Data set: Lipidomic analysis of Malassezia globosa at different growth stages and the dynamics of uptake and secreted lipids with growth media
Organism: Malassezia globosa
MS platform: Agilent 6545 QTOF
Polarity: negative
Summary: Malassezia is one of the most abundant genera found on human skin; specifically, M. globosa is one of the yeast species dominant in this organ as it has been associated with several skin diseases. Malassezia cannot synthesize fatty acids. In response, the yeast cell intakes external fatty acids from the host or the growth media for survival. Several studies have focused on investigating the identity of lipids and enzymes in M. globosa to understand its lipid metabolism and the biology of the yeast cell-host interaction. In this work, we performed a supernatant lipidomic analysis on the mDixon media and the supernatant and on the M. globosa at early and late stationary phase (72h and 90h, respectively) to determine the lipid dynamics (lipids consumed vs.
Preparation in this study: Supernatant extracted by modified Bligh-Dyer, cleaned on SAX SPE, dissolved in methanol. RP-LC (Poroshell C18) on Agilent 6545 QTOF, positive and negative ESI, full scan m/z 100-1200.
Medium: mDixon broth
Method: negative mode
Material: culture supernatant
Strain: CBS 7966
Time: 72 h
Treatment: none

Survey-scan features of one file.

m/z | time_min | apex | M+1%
146.966 | 0.65 | 4.4e3 | -
129.976 | 0.65 | 5.8e3 | -
1441.802 | 0.67 | 2.7e3 | 67
955.971 | 0.67 | 2.6e3 | -
1045.567 | 0.67 | 3.4e3 | 52
112.986 | 0.68 | 1.4e4 | -
1133.619 | 0.68 | 6.3e3 | 69
1265.698 | 0.68 | 5.6e3 | 70
1309.725 | 0.68 | 5.5e3 | 66
1397.776 | 0.68 | 3.7e3 | 66
694.896 | 0.68 | 3.4e3 | 43
708.912 | 0.68 | 3.4e3 | 36
682.912 | 0.68 | 3.0e3 | 56
668.897 | 0.68 | 2.8e3 | -
1221.671 | 0.69 | 6.5e3 | 63
1177.645 | 0.69 | 6.0e3 | 64
1089.593 | 0.69 | 4.4e3 | 51
648.946 | 0.69 | 3.4e3 | 45
634.930 | 0.69 | 3.0e3 | 42
622.947 | 0.69 | 2.4e3 | 48
1353.749 | 0.69 | 4.6e3 | 67
763.398 | 0.69 | 2.6e3 | -
311.169 | 0.72 | 2.7e3 | -
146.966 | 0.74 | 4.8e3 | -
133.010 | 0.75 | 2.5e3 | -
223.798 | 0.76 | 2.4e3 | -
165.056 | 0.77 | 4.6e3 | 20
229.021 | 0.77 | 5.6e3 | -
196.995 | 0.78 | 3.5e3 | -
348.955 | 0.78 | 2.7e3 | -
191.053 | 0.78 | 2.5e3 | -
288.988 | 0.79 | 3.3e3 | 30
1265.698 | 0.79 | 2.9e3 | 53
131.072 | 0.79 | 2.9e3 | -
1309.724 | 0.79 | 2.8e3 | 73
682.913 | 0.79 | 2.7e3 | 36
708.913 | 0.79 | 2.4e3 | 42
462.287 | 0.79 | 4.1e4 | 31
1221.671 | 0.79 | 3.4e3 | 56
287.045 | 0.79 | 2.6e3 | -
